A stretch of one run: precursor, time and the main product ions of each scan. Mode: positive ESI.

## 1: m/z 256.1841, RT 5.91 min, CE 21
194.009;68
256.184;1000

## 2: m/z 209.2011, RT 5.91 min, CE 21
149.023;248
167.034;36
209.201;1000

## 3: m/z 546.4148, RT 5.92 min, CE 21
85.072;198
101.003;208
107.025;215
156.138;1000
318.327;200

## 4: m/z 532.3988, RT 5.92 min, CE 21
73.221;132
74.199;139
136.225;157
142.123;1000
181.253;135
216.863;156
233.474;120
241.496;137
246.570;124
413.265;263

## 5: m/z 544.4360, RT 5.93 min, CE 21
71.049;832
74.027;857
80.936;1000
86.119;894
109.117;841
111.985;825
119.961;840
146.128;884
154.159;892
269.847;942
284.718;792
496.109;884

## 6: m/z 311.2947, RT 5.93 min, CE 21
105.013;23
207.185;40
208.189;42
219.086;19
227.047;17
243.188;17
311.294;1000

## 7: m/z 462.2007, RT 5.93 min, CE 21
56.040;43
163.061;236
181.071;136
237.079;1000
281.051;42
355.071;51
385.117;596
462.201;269

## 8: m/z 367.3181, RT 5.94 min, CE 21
285.297;6
367.318;1000

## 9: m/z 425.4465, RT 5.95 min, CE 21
69.924;198
88.112;283
149.023;292
158.964;967
203.086;1000
255.946;250
369.278;589
378.749;212

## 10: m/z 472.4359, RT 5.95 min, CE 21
82.945;320
102.128;1000
103.131;400
340.315;325

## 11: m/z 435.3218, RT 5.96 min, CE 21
100.036;249
130.056;250
191.152;247
229.739;255
435.323;1000

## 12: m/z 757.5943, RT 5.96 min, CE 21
184.073;61
281.052;42
299.062;88
359.029;57
367.318;86
413.266;1000

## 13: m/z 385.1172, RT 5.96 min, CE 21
163.061;1000
181.071;573
237.079;52
281.051;89
299.062;264
385.117;944

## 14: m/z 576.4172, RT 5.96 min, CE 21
88.112;1000
576.417;275

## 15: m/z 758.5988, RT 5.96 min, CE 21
89.068;48
138.145;48
149.045;101
151.119;47
184.073;996
198.902;51
221.085;211
225.043;105
239.095;149
281.051;345
295.105;66
299.061;631
329.163;49
341.018;139
350.171;52
355.070;271
359.028;277
367.317;86
413.266;1000
414.269;941
415.037;284
429.089;277
430.090;55
503.108;331
677.304;51
683.309;56
713.310;58

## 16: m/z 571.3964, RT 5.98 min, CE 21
571.397;1000

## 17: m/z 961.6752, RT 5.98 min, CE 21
413.266;1000
414.268;47
571.396;155
961.675;84

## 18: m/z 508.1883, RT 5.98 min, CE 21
98.058;45
131.984;52
237.079;1000
269.908;59
314.155;47
459.136;129
508.188;190

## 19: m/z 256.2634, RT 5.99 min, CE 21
194.009;24
256.263;1000

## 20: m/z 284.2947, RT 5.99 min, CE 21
284.295;1000

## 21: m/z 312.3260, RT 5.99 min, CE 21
51.913;5
312.326;1000

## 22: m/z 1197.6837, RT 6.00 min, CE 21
132.987;14
226.069;13
336.067;298
884.607;185
885.610;22
1179.672;118
1180.673;17
1197.684;1000

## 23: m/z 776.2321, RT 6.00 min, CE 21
184.073;1000
299.062;54
355.069;173
359.028;43
371.102;141
429.088;83
445.121;49
741.195;40
776.233;150

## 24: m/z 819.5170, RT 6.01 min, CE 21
133.879;96
146.886;87
160.170;101
184.073;362
247.788;102
270.340;92
285.197;101
286.710;101
341.302;132
413.265;134
429.239;1000
500.923;115

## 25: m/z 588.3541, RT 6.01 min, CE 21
97.905;180
154.998;193
171.029;177
264.269;830
314.085;392
365.105;262
366.997;188
489.021;190
520.513;227
579.347;1000
579.850;472

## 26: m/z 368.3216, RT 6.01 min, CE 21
52.055;104
145.083;116
147.048;105
265.749;100
274.216;106
368.323;1000

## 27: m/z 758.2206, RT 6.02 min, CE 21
149.045;82
184.073;443
221.085;67
239.095;51
267.306;23
281.051;128
299.062;306
329.400;24
333.859;25
341.018;69
344.977;26
355.069;113
359.028;128
413.266;196
414.273;38
415.037;169
429.089;169
503.107;101
550.119;26
685.534;29
758.221;1000

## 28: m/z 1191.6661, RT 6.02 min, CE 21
148.128;33
186.045;30
188.862;33
261.029;120
265.722;36
279.039;34
426.659;33
440.152;38
505.173;31
542.299;206
560.702;30
715.007;32
788.112;34
884.609;99
900.580;270
1191.670;1000

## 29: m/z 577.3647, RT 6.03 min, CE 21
88.112;1000
89.115;192
89.868;43
104.120;42
135.851;41
360.666;40
474.928;47
532.041;44

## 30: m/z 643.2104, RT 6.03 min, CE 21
280.168;573
429.991;659
531.247;1000
546.196;597
577.168;625
587.312;709

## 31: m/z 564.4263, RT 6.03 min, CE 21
104.107;418
137.936;352
315.144;372
423.383;1000

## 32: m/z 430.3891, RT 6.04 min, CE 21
60.081;1000
64.977;145
68.093;85
98.984;87
101.119;83
106.109;84
123.885;76
126.993;73
158.964;904
220.959;84
260.035;88
280.196;81
360.031;98
430.388;247

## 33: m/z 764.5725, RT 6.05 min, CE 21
85.866;52
102.128;1000
136.096;55
139.878;51
184.073;341
202.090;103
352.969;53
413.266;120
764.580;528

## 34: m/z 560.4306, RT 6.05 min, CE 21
64.977;391
76.989;312
78.925;362
158.964;971
170.154;1000
187.234;307
195.004;350
281.161;325
288.304;359
420.684;414
421.905;351
424.898;453
448.847;331

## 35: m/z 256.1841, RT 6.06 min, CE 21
88.076;15
194.009;64
256.184;1000

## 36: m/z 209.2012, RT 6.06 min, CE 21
149.023;216
167.034;30
209.201;1000

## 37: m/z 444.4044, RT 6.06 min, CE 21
71.005;160
74.096;1000
111.902;174
120.892;191
260.724;203
282.134;174
292.741;179
359.027;224

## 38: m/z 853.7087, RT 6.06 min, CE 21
110.007;166
117.091;473
143.110;169
175.133;200
283.019;240
394.894;165
541.394;1000
836.678;394
838.898;188
853.714;226

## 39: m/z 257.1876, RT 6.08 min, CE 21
56.988;18
78.966;18
95.085;22
195.013;63
200.176;19
234.087;18
257.188;1000

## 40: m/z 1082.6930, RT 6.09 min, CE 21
149.060;17
205.122;19
219.175;50
415.176;45
471.239;19
527.298;23
563.227;357
564.229;18
619.290;222
620.294;20
675.352;319
711.280;49
729.290;144
731.415;364
732.417;22
785.353;41
787.477;145
841.419;22
843.541;25
879.468;17
1082.693;1000

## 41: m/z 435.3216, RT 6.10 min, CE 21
64.464;302
65.486;340
65.723;378
234.475;308
278.151;320
379.195;491
435.324;1000

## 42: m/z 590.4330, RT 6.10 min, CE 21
102.128;1000
590.432;213

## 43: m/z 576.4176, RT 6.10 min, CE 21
88.112;1000
576.416;267

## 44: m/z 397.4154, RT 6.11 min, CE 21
57.070;1000
147.871;711
155.143;727
196.790;612
325.339;651
350.999;653
353.231;592

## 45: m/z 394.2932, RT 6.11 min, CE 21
50.997;294
71.086;860
149.023;787
150.027;1000
151.028;984
152.031;488
186.083;368
186.975;364
235.175;309

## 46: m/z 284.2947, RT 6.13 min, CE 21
284.056;8
284.295;1000

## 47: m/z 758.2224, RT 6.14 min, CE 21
104.020;69
149.045;141
161.053;72
167.056;82
184.073;1000
221.084;119
225.043;83
239.094;126
239.272;65
281.051;226
282.053;72
299.062;339
300.062;201
319.362;72
341.018;88
355.071;118
356.072;130
359.027;161
360.030;124
415.036;143
416.038;131
430.088;150
452.218;75
503.108;93
504.106;161
617.513;89

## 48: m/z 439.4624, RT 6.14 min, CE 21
62.947;845
70.957;737
71.086;839
92.989;753
285.033;1000
382.453;787

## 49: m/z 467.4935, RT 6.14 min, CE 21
74.096;1000
102.128;840
114.026;391
147.150;405
212.011;391
237.966;494
266.056;377
366.373;528
408.785;347

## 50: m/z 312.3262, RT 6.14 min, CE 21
52.049;11
119.857;11
151.199;12
175.940;11
202.801;11
312.326;1000

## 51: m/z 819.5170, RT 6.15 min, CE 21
153.101;358
165.830;359
184.073;456
429.238;1000
817.696;421

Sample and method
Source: Homo sapiens; human cytomegalovirus
Instrument: Thermo Orbitrap Exploris 240
Preparation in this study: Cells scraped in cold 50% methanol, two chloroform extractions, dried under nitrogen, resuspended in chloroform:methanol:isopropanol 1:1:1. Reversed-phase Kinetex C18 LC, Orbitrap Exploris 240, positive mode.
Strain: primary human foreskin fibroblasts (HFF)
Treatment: HCMV infection with vehicle (water)
Method: positive mode, reversed phase C18
Material: cultured primary fibroblast cells
Time: 72 hours post infection
Dataset: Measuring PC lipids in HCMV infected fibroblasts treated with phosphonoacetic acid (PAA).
